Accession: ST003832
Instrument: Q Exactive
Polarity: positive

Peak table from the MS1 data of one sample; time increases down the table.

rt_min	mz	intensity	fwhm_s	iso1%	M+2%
12.36	256.030	1.3e5	17	12	20
12.36	389.032	9.9e4	14	-	-
12.36	264.071	6.0e4	18	-	-
12.39	215.016	4.4e5	12	8	-
12.39	230.990	4.3e4	15	-	-
12.41	236.998	1.0e5	20	-	-
12.41	584.019	5.5e4	20	-	-
12.41	331.007	4.9e4	15	-	-
12.44	697.987	7.2e4	14	-	-
12.46	369.249	2.9e5	23	18	-
12.46	546.988	2.8e5	20	23	-
12.46	522.988	1.1e5	18	-	-
12.46	507.962	9.5e4	22	-	-
12.46	112.048	4.6e4	17	-	-
12.46	989.932	4.5e4	15	-	-
12.49	505.975	1.6e5	22	-	-
12.49	606.084	1.3e5	17	20	-
12.49	112.051	1.0e5	28	-	-
12.49	356.075	6.5e4	15	-	-
12.51	527.941	1.2e5	25	-	-
12.51	543.959	6.0e4	20	-	-
12.51	988.948	4.5e4	14	-	-
12.51	527.958	4.1e4	17	-	-
12.54	116.071	3.0e5	23	6	-
12.54	115.087	6.9e4	22	-	-
12.59	188.055	1.5e5	25	9	-
12.62	362.071	4.6e4	22	-	-
12.64	400.089	4.6e4	19	-	-
12.67	292.988	1.2e5	15	-	-
12.67	263.087	9.0e4	15	-	-
12.67	344.049	7.4e4	12	-	-
12.67	384.053	6.5e4	22	-	-
12.67	286.980	5.5e4	12	-	-
12.69	328.075	3.4e5	12	10	-
12.69	271.006	8.4e4	12	-	-
12.69	266.050	4.9e4	17	-	-
12.72	410.092	4.3e4	19	-	-
12.72	221.003	4.0e4	34	-	-
12.75	392.082	1.2e5	19	18	-
12.75	407.985	1.1e5	28	-	-
12.77	414.064	4.5e4	17	-	-
12.82	424.102	2.3e5	14	16	-
12.82	218.988	8.0e4	15	-	-
12.82	446.083	4.2e4	11	-	-
12.85	144.102	2.2e5	20	7	-
12.85	199.143	5.0e4	25	-	-
12.87	453.955	6.7e4	26	21	-
12.90	243.158	4.6e4	17	-	-
12.95	328.057	2.2e5	14	11	-
12.95	331.061	7.7e4	14	-	-
12.95	231.043	4.0e4	17	-	-
13.00	177.033	5.8e4	16	-	-
13.08	526.998	4.4e5	19	11	5
13.11	570.947	9.0e4	19	25	-
13.13	548.966	2.7e5	20	28	18
13.13	545.967	1.7e5	23	31	-
13.16	545.983	8.3e4	20	-	-
13.16	152.057	7.6e4	50	-	-
13.16	563.977	6.6e4	23	28	-
13.18	562.993	7.3e4	22	-	-
13.18	988.587	6.7e4	14	-	-
13.18	988.882	4.0e4	17	-	-
13.21	586.994	1.8e5	22	26	16
13.21	598.068	1.5e5	16	20	-
13.21	405.009	1.1e5	16	-	-
13.21	567.948	6.0e4	23	34	-
13.21	467.108	4.4e4	12	-	-
13.21	422.036	4.1e4	17	-	-
13.24	603.024	7.9e4	16	20	-
13.24	363.055	6.1e4	17	-	-
13.24	988.705	5.4e4	11	-	-
13.24	405.969	4.6e4	17	-	-
13.26	385.037	5.1e4	17	-	-
13.34	499.003	7.3e4	30	-	-
13.34	988.529	6.4e4	30	-	-
13.34	988.352	4.9e4	17	-	-
13.37	155.056	5.7e4	63	-	-
13.39	988.472	6.3e4	12	66	-
13.39	142.948	5.1e4	73	-	-
13.39	988.942	4.0e4	14	-	-
13.42	124.087	2.3e5	56	-	-
13.42	127.062	1.8e5	102	-	-
13.42	176.139	7.9e4	110	-	-
13.42	177.087	7.1e4	30	-	-
13.42	988.646	6.9e4	11	-	-
13.50	561.998	4.0e4	25	-	-
13.52	989.412	7.6e4	11	-	-
13.52	366.214	6.0e4	19	-	-
13.52	247.184	4.8e4	19	-	-
13.55	129.102	8.8e4	28	-	-
13.55	857.369	8.3e4	42	-	-
13.55	988.764	5.1e4	20	-	-
13.57	177.109	9.0e4	17	-	-
13.57	84.081	5.2e4	23	-	-
13.60	246.181	4.1e5	20	-	-
13.60	154.124	2.6e5	19	-	-
13.60	714.558	1.2e5	14	83	-
13.60	136.100	1.2e5	19	-	-
13.60	90.095	8.4e4	23	-	-
13.60	191.077	5.3e4	17	-	-
13.62	779.426	1.4e5	37	-	-
13.62	199.091	1.2e5	20	-	-
13.62	154.130	6.9e4	22	-	-
13.62	259.149	4.2e4	20	-	-
13.68	779.335	6.8e4	51	-	-
13.70	714.725	1.6e5	37	-	-
13.70	779.700	1.4e5	26	-	-
13.70	779.608	1.3e5	29	-	-
13.70	857.469	6.3e4	19	-	-
13.73	234.982	9.7e4	12	-	-
13.73	715.059	5.4e4	19	-	-
13.73	530.008	4.7e4	31	-	-
13.75	578.989	4.0e4	17	-	-
13.78	714.642	1.6e5	25	-	-
13.81	857.669	6.6e4	38	-	-
13.81	715.141	4.3e4	14	-	-
13.83	714.809	1.2e5	40	-	-
13.83	70.065	6.3e4	6	-	-
13.86	366.040	4.3e5	20	-	-
13.86	476.196	8.9e4	11	-	-
13.86	561.960	4.3e4	23	-	-
13.88	367.134	3.0e5	11	12	-
13.88	555.146	1.6e5	11	21	-
13.88	779.518	1.4e5	39	-	-
13.88	425.140	9.0e4	12	-	-
13.88	780.066	5.4e4	15	-	-
13.88	492.183	5.3e4	9	-	-
13.91	276.071	2.4e5	15	11	-
13.91	70.065	2.0e5	6	-	-
13.91	687.110	1.9e5	12	21	-
13.91	194.045	1.8e5	15	-	-
13.91	385.072	1.5e5	15	25	15
13.91	380.129	1.4e5	9	-	-
13.91	407.054	9.0e4	17	31	-
13.91	382.014	7.8e4	17	-	-
13.91	339.103	7.4e4	12	-	-
13.91	322.096	5.6e4	14	-	-
13.91	73.902	5.2e4	9	-	-
13.91	464.004	4.9e4	18	-	-
13.91	422.035	4.3e4	12	-	-
13.91	780.971	4.2e4	12	-	-
13.93	175.109	2.3e5	24	-	-
13.93	286.055	2.0e5	14	12	-
13.93	660.172	1.5e5	11	26	-
13.93	212.055	1.2e5	14	-	-
13.93	258.060	1.1e5	17	-	-
13.93	714.976	8.0e4	12	-	-
13.93	709.933	7.0e4	29	-	-
13.93	681.099	5.2e4	12	-	-
13.93	240.050	4.8e4	12	-	-
13.93	401.049	4.7e4	18	-	-
13.93	442.022	4.1e4	18	-	-
13.96	714.558	1.2e5	9	-	-
13.96	185.118	1.2e5	12	-	-
13.96	388.022	1.1e5	25	-	-
13.96	74.023	6.8e4	9	-	-
13.96	75.075	6.7e4	8	-	-
13.96	175.104	6.6e4	12	-	-
13.96	199.143	4.5e4	17	-	-
13.96	241.154	4.2e4	276	-	-
13.98	779.881	9.2e4	23	-	-
14.01	175.113	3.3e5	15	-	-
14.01	175.180	2.4e5	9	7	-
14.01	857.570	1.2e5	12	-	-
14.01	857.470	1.2e5	8	-	-
14.01	714.475	9.5e4	20	-	-
14.01	581.973	4.7e4	18	-	-
14.04	518.172	1.5e5	12	-	-
14.04	779.791	1.0e5	25	-	-
14.04	157.109	8.5e4	26	-	-
14.04	367.044	6.9e4	18	-	-
14.04	185.194	6.6e4	14	-	-
14.04	74.023	5.9e4	21	-	-
14.04	277.199	5.9e4	438	-	-
14.04	714.391	4.4e4	32	-	-
14.06	175.111	4.4e5	23	-	-
14.06	130.098	3.6e5	18	-	-
14.06	184.130	3.3e5	28	-	-
14.06	558.003	2.5e5	21	-	-
14.06	175.059	2.0e5	8	-	-
14.06	116.071	1.4e5	34	-	-
14.06	386.206	1.2e5	18	-	-
14.06	185.062	6.0e4	14	-	-
14.06	73.063	5.5e4	18	-	-
14.06	87.079	4.2e4	11	-	-
14.06	580.974	4.1e4	15	-	-
14.09	70.065	3.5e5	21	-	-
14.09	167.104	1.3e5	26	-	-
14.09	75.075	1.1e5	17	-	-
14.09	349.230	8.6e4	15	-	-
14.09	253.096	8.4e4	28	-	-
14.09	219.109	4.9e4	20	-	-
14.09	540.154	4.3e4	14	-	-
14.11	175.127	4.6e5	26	-	-
14.11	175.057	2.2e5	21	-	-
14.11	175.134	9.5e4	12	-	-
14.11	396.214	5.4e4	12	-	-
14.11	186.134	4.7e4	14	-	-
14.11	175.363	4.4e4	23	-	-
14.14	219.083	2.7e5	20	8	-
14.14	207.109	2.6e5	21	-	-
14.14	175.129	1.9e5	21	-	-
14.14	175.179	1.9e5	14	-	-
14.14	175.107	1.2e5	26	-	-
14.14	138.105	1.2e5	26	-	-
14.14	371.212	9.9e4	15	-	-
14.14	381.220	7.3e4	14	-	-
14.14	185.138	6.8e4	18	-	-
14.14	185.060	6.8e4	25	-	-
14.14	235.056	5.0e4	20	-	-
14.14	597.000	4.1e4	21	-	-
14.16	124.087	2.3e5	8	-	-
14.16	185.119	1.5e5	20	-	-
14.16	579.972	1.1e5	20	-	-
14.16	75.075	1.1e5	15	-	-
14.16	179.090	6.4e4	20	-	-
14.16	185.192	5.9e4	9	-	-
14.16	779.244	5.7e4	5	-	-
14.16	359.238	5.7e4	15	-	-
14.16	237.081	5.3e4	23	-	-
14.16	175.145	5.2e4	20	-	-
14.16	177.126	5.1e4	26	-	-
14.16	393.194	4.5e4	9	-	-
14.16	259.075	4.0e4	25	-	-
14.19	238.115	9.6e4	26	-	-
14.19	175.131	9.2e4	26	-	-
14.19	229.091	8.7e4	20	-	-
14.19	187.131	8.2e4	29	-	-
14.19	213.075	7.4e4	17	-	-
14.19	229.199	4.1e4	414	-	-
14.21	123.040	2.6e5	388	-	-
14.21	175.136	5.3e4	21	-	-
14.24	218.186	2.8e5	51	-	-
14.24	125.038	5.0e4	264	-	-
14.26	710.077	6.8e4	12	-	-
14.29	185.114	4.3e4	21	-	-
14.32	175.182	8.4e4	6	-	-
14.37	709.791	5.6e4	17	-	-
14.39	124.087	2.0e5	267	-	-
14.39	125.071	1.9e5	99	-	-
14.39	139.018	7.3e4	375	-	-
14.42	97.991	4.0e4	376	-	-
14.47	218.988	4.9e4	26	-	-
14.50	136.062	3.2e5	123	-	-
14.50	366.066	1.8e5	22	17	-
14.50	349.040	1.2e5	20	15	-
14.52	371.022	1.3e5	19	17	-
14.52	602.989	7.6e4	40	37	-
14.55	709.933	6.6e4	9	-	-
14.55	175.113	4.7e4	19	-	-
14.60	128.954	2.5e5	39	-	-
14.60	428.036	6.5e4	19	-	-
14.81	539.993	1.9e5	43	15	-
14.83	561.961	7.2e4	30	26	22
14.86	583.942	4.5e4	42	-	-
14.86	82.014	4.1e4	323	-	-
15.01	128.954	2.6e5	20	-	-
15.04	142.948	6.3e4	234	-	-
15.27	144.982	2.7e5	19	-	-
15.30	128.954	2.8e5	19	-	-
15.30	134.056	1.6e5	11	-	-
15.45	128.954	2.6e5	8	-	-
15.61	257.933	6.2e4	22	-	-
15.64	116.046	3.4e5	42	3	-
15.66	144.982	2.8e5	16	-	-
15.66	134.056	2.7e5	39	-	-
15.71	228.196	2.3e5	502	-	-
15.74	89.107	2.3e5	87	-	-
15.77	119.082	2.6e5	11	-	-
15.79	128.954	2.8e5	20	-	-
16.05	120.085	4.2e4	26	-	-
16.13	144.982	2.9e5	9	-	-
16.13	125.071	1.4e5	44	-	-
16.15	128.954	3.1e5	23	-	-
16.15	400.887	4.5e4	213	-	-
16.23	180.045	4.9e4	233	-	-
16.36	276.195	2.0e5	439	-	-
16.36	163.071	1.6e5	174	-	-
16.39	144.982	4.1e5	22	-	-
16.39	72.081	2.3e5	70	7	-
16.39	172.133	1.9e5	448	-	-
16.39	129.139	1.7e5	192	-	-
16.62	176.103	9.4e4	31	-	-
16.65	128.954	3.1e5	11	-	-
16.65	166.065	4.6e4	247	-	-
16.70	164.067	2.8e5	388	-	-
16.96	346.982	4.3e4	176	-	-
17.01	322.910	4.4e4	207	-	-
17.06	122.006	4.7e4	230	-	-
17.37	375.937	7.6e4	188	20	-
17.45	274.994	7.4e4	160	-	-
17.45	176.139	5.8e4	64	-	-
17.58	149.023	2.7e5	23	-	-
17.58	452.881	5.3e4	148	-	-
17.58	221.017	5.2e4	124	-	-
17.68	89.107	3.9e5	28	6	-
17.68	72.081	3.2e5	76	-	-
17.68	197.017	9.9e4	127	-	-
17.68	179.035	9.8e4	37	-	-
17.68	367.094	6.6e4	28	-	-
17.71	75.055	8.1e4	101	-	-
17.73	374.903	1.2e5	92	-	-
17.73	143.040	1.1e5	157	-	-
17.79	351.937	1.0e5	160	19	-
17.84	297.960	9.0e4	99	-	-
17.84	378.900	4.4e4	166	-	-
17.86	273.960	5.9e4	110	-	-
18.02	144.928	2.0e5	51	-	-
18.04	89.107	3.2e5	26	-	-
18.04	186.944	2.0e5	39	13	-
18.04	296.926	8.3e4	42	-	-
18.04	164.930	5.9e4	48	-	-
18.07	202.922	6.8e4	34	-	-
18.07	250.891	6.2e4	9	-	-
18.07	218.949	6.0e4	12	-	-
18.07	362.897	4.5e4	17	-	-
18.10	226.936	1.3e5	12	12	-
18.10	292.908	1.2e5	9	-	-
18.10	398.872	6.8e4	8	-	-
18.10	290.884	5.5e4	9	-	-
18.17	203.223	4.0e4	14	-	-
18.22	145.986	4.1e4	59	-	-
18.25	149.023	2.8e5	109	-	-
18.25	140.972	1.6e5	18	-	-
18.25	941.719	4.5e4	6	-	-
18.25	206.943	4.3e4	9	-	-
18.30	312.907	6.1e4	7	-	-
18.30	245.233	4.7e4	18	-	-
18.32	128.913	3.9e5	19	-	-
18.32	125.071	1.6e5	168	-	-
18.35	286.928	1.2e5	12	-	-
18.35	215.125	8.5e4	10	-	-
18.37	329.005	1.4e5	282	-	-
18.37	779.832	1.1e5	9	-	-
18.37	128.941	1.1e5	12	-	-
18.37	82.088	1.0e5	20	-	-
18.37	75.200	1.0e5	7	-	-
18.37	84.962	9.4e4	15	-	-
18.37	77.642	9.3e4	28	-	-
18.37	88.978	8.5e4	9	-	-
18.37	100.752	7.8e4	6	-	-
18.42	128.943	2.5e5	20	-	-
18.42	695.850	2.1e5	29	-	-
18.42	559.856	1.9e5	16	-	-
18.42	876.277	1.7e5	7	-	-
18.42	248.931	1.4e5	32	-	-
18.42	435.855	1.4e5	22	-	-
18.42	464.845	1.0e5	9	-	-
18.44	802.783	4.9e5	20	-	-
18.44	729.792	4.0e5	10	-	-
18.44	549.869	3.5e5	26	-	-
18.44	526.831	3.0e5	28	-	-
18.44	889.746	2.9e5	23	-	-
18.44	888.740	2.2e5	15	-	-
18.44	168.938	2.1e5	13	-	-
18.44	497.855	2.1e5	23	-	-
18.44	75.200	1.6e5	15	-	-
18.44	102.055	1.6e5	166	-	-
18.44	100.752	8.3e4	12	-	-
18.44	213.939	7.1e4	13	-	-
18.44	84.970	6.7e4	12	-	-
18.47	687.801	4.3e5	25	-	-
18.47	866.759	4.0e5	23	-	-
18.47	488.842	3.3e5	28	-	-
18.47	499.827	3.3e5	26	-	-
18.47	731.754	2.9e5	7	-	-
18.47	855.763	2.6e5	23	-	-
18.47	877.747	2.4e5	17	-	-
18.47	972.720	2.3e5	29	-	-
18.47	590.856	2.2e5	12	-	-
18.47	854.794	2.1e5	20	-	-
18.47	938.278	2.1e5	7	-	-
18.47	677.311	2.0e5	13	-	-
18.47	837.727	2.0e5	17	-	-
18.47	83.060	1.6e5	93	-	-
18.47	77.641	1.6e5	12	-	-
18.47	824.799	1.4e5	13	-	-
18.47	633.349	1.3e5	9	-	-
18.47	86.974	8.6e4	26	-	-
18.49	561.828	4.9e5	22	-	-
18.49	603.820	4.3e5	20	-	-
18.49	667.793	4.3e5	20	-	-
18.49	466.841	4.1e5	16	-	-
18.49	870.701	4.0e5	23	-	-
18.49	84.963	3.8e5	20	-	-
18.49	976.667	3.7e5	20	-	-
18.49	340.860	3.1e5	25	-	-
18.49	771.782	2.8e5	26	-	-
18.49	105.042	2.7e5	10	-	-
18.49	531.832	2.5e5	29	-	-
18.49	770.312	2.2e5	20	65	-
18.49	793.765	2.0e5	26	-	-
18.49	689.773	2.0e5	12	-	-
18.49	594.833	1.9e5	29	-	-
18.49	865.285	1.9e5	22	-	-
18.49	142.967	1.6e5	20	-	-
18.49	82.089	1.6e5	20	-	-
18.49	477.846	1.5e5	25	-	-
18.49	919.738	1.5e5	20	-	-
18.49	918.267	1.4e5	13	-	-
